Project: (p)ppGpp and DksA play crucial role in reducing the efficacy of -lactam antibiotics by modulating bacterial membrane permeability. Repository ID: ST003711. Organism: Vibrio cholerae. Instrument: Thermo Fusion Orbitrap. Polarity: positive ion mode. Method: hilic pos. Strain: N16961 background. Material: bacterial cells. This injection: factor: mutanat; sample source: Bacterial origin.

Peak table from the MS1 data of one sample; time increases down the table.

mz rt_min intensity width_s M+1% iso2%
262.103 6.13 1.2e4 9 - -
144.066 6.13 1.2e4 12 - -
134.045 6.13 1.1e4 11 - -
608.991 6.13 1.0e4 9 - -
727.078 6.13 8.5e3 9 - -
285.098 6.13 8.5e3 20 - -
559.906 6.13 7.8e3 9 - -
224.113 6.13 7.3e3 21 - -
604.044 6.13 7.3e3 11 - -
293.150 6.13 6.9e3 7 - -
233.113 6.13 6.4e3 12 - -
258.145 6.13 5.5e3 9 - -
446.239 6.13 5.1e3 34 - -
273.048 6.16 4.7e4 7 - -
162.112 6.16 3.7e4 9 - -
728.227 6.16 3.2e4 9 46 -
325.113 6.16 3.1e4 7 - -
213.123 6.16 2.8e4 16 - -
455.012 6.16 2.7e4 7 - -
658.056 6.16 2.4e4 9 - -
343.123 6.16 1.9e4 7 - -
291.119 6.16 1.7e4 9 - -
276.119 6.16 1.6e4 7 - -
356.076 6.16 1.5e4 7 - -
370.031 6.16 1.2e4 14 - -
230.150 6.16 1.1e4 7 - -
112.076 6.16 9.5e3 9 - -
766.182 6.16 9.1e3 7 - -
213.233 6.16 7.4e3 20 - -
555.062 6.16 5.0e3 11 - -
277.103 6.19 4.6e4 9 - -
370.052 6.19 3.8e4 12 - -
173.092 6.19 3.5e4 9 - -
285.119 6.19 2.9e4 9 - -
349.068 6.19 2.5e4 11 - -
408.008 6.19 2.4e4 11 - -
266.088 6.19 2.2e4 11 - -
730.243 6.19 2.2e4 7 - -
621.842 6.19 2.1e4 9 79 -
129.066 6.19 2.1e4 9 - -
695.133 6.19 1.9e4 9 - -
558.040 6.19 1.9e4 9 - -
246.145 6.19 1.9e4 7 - -
340.081 6.19 1.8e4 5 - -
485.333 6.19 1.7e4 7 - -
132.077 6.19 1.6e4 12 - -
372.249 6.19 1.6e4 7 - -
315.059 6.19 1.5e4 7 - -
362.999 6.19 1.5e4 12 - -
174.087 6.19 1.4e4 23 - -
306.130 6.19 1.3e4 7 - -
271.202 6.19 1.3e4 7 - -
595.996 6.19 1.3e4 7 - -
590.090 6.19 1.2e4 12 - -
311.004 6.19 1.1e4 7 - -
461.857 6.19 1.1e4 7 - -
381.250 6.19 1.1e4 12 - -
556.407 6.19 1.1e4 7 - -
336.140 6.19 1.1e4 7 - -
132.066 6.19 7.2e3 34 - -
141.114 6.19 6.9e3 44 - -
286.176 6.19 6.5e3 9 - -
222.112 6.19 6.4e3 92 - -
182.092 6.22 4.9e4 7 - -
248.933 6.22 4.7e4 11 - -
464.081 6.22 4.0e4 11 - -
325.223 6.22 3.0e4 9 - -
331.045 6.22 2.9e4 9 - -
405.315 6.22 2.8e4 7 - -
288.203 6.22 2.8e4 7 - -
219.098 6.22 2.8e4 7 - -
204.087 6.22 2.5e4 11 - -
232.959 6.22 2.0e4 11 - -
164.057 6.22 1.7e4 11 - -
400.955 6.22 1.6e4 11 - -
306.938 6.22 1.4e4 12 - -
286.889 6.22 1.3e4 7 - -
716.264 6.22 1.3e4 5 - -
246.917 6.22 1.2e4 16 - -
137.059 6.22 9.0e3 16 - -
97.029 6.22 7.8e3 11 - -
250.931 6.22 7.3e3 7 - -
171.113 6.22 7.1e3 11 - -
213.016 6.22 6.7e3 9 - -
433.242 6.22 5.9e3 51 - -
128.082 6.22 5.5e3 51 - -
268.104 6.22 5.0e3 18 - -
309.247 6.22 4.6e3 55 - -
166.053 6.25 3.3e4 9 - -
340.019 6.25 3.0e4 11 - -
424.292 6.25 2.5e4 9 - -
292.114 6.25 2.3e4 9 - -
443.323 6.25 2.3e4 7 - -
348.773 6.25 2.0e4 7 - -
285.085 6.25 1.8e4 9 - -
345.071 6.25 1.6e4 14 - -
521.817 6.25 1.5e4 7 - -
375.224 6.25 1.4e4 16 - -
344.254 6.25 1.4e4 5 - -
363.081 6.25 1.2e4 14 - -
